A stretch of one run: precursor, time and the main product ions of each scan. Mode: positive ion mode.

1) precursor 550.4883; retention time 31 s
129.0700|100 / 550.4887|70 / 235.0213|68 / 311.0948|63 / 403.0755|61
195.0234|59 / 126.0202|57 / 203.0584|55 / 291.0195|55 / 148.0197|53
233.0281|53 / 173.0859|53 / 240.0746|52 / 211.9801|50

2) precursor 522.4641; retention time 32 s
120.0132|100 / 181.0520|89 / 209.0391|87 / 148.0220|59 / 168.0233|58
126.0230|52 / 120.0498|36 / 201.0715|34 / 210.0421|28 / 182.0537|28
138.0188|27 / 102.0294|24 / 162.0356|22 / 245.0524|22

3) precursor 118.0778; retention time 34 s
118.0768|100 / 103.0459|58 / 91.0458|16 / 88.0340|11 / 102.0343|9
104.0392|9 / 102.8504|7

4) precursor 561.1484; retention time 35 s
561.1483|100 / 340.0744|74 / 244.0614|24 / 489.1319|22 / 250.0495|18
125.0112|16 / 341.0779|10 / 148.0250|8 / 226.0520|6 / 490.1355|5
543.1385|5 / 268.0596|5 / 460.1083|5 / 471.1234|5

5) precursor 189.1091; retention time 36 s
84.0736|100 / 130.0753|28 / 129.0933|16 / 85.0757|15 / 112.0637|13
131.0728|11 / 117.0631|6 / 116.0437|6 / 144.0350|6 / 86.0899|6
47.0509|5 / 94.0591|5 / 82.0565|5 / 123.0535|5

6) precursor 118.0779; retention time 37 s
118.0771|100 / 103.0446|18 / 59.8913|9 / 91.0456|8

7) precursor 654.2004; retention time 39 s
120.0399|100 / 241.0730|29 / 168.0592|19 / 259.0829|14 / 343.1010|14
472.1389|14 / 196.0536|14 / 517.1575|13 / 277.0931|12 / 118.0816|11
388.1187|11 / 214.0634|10 / 325.0902|9 / 148.0550|9

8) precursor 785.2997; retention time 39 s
318.1068|100 / 168.0596|33 / 126.0501|25 / 228.0789|23 / 319.1096|19
138.0491|10 / 247.1022|9 / 521.1785|7 / 320.1116|5 / 210.0676|5
169.0632|4

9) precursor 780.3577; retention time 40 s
318.1066|100 / 242.1774|85 / 168.0592|38 / 561.1671|29 / 126.0497|27
228.0778|18 / 225.1524|18 / 319.1095|15 / 243.1804|11 / 562.1729|10
138.0508|9 / 521.1769|7 / 336.1142|5 / 340.0882|5

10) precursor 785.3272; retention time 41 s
318.1183|100 / 168.0660|41 / 228.0865|29 / 126.0549|27 / 319.1210|20
138.0549|13 / 247.1113|13 / 521.1967|10 / 320.1217|6 / 169.0695|6
561.1883|5 / 204.0875|5 / 229.0919|4

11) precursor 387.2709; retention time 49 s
270.1928|100 / 118.0861|75 / 211.1443|72 / 183.1490|15 / 271.1945|14
253.1663|12 / 212.1460|6 / 119.0899|5 / 205.0812|5 / 175.1167|5
141.1020|5 / 211.1065|4 / 148.0605|4

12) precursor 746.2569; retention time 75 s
482.1732|100 / 321.1051|33 / 147.0588|31 / 250.0682|30 / 451.1677|29
616.1942|28 / 483.1736|23 / 278.0627|22 / 304.0769|19 / 404.1425|17
594.2234|17 / 149.0730|17 / 293.1001|17 / 612.2356|14

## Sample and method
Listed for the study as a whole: Staphylococcus aureus, Staphylococcus haemolyticus, Acinetobacter pittii, Pantoea conspicua
Mass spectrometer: maXis
Study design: Bacterial isolates from the International Space Station were extracted with 50% methanol and profiled by C18 LC-MS/MS in positive mode. The study pairs metabolomic data with metagenomes of each isolate. Runs include isolate samples, solvent and resuspension buffer blanks.
Preparation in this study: 50% MeOH extraction of bacterial isolates; C18 reversed-phase UHPLC, Bruker maXis Impact QTOF, positive mode LC-MS/MS, 5 uL injection.
Material: bacterial isolate extract
Extract: 50% methanol
Method: C18 reversed phase, positive mode, maXis Impact
Data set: Metabolome vs Metagenome Project
Tags: Bacteria, ISS
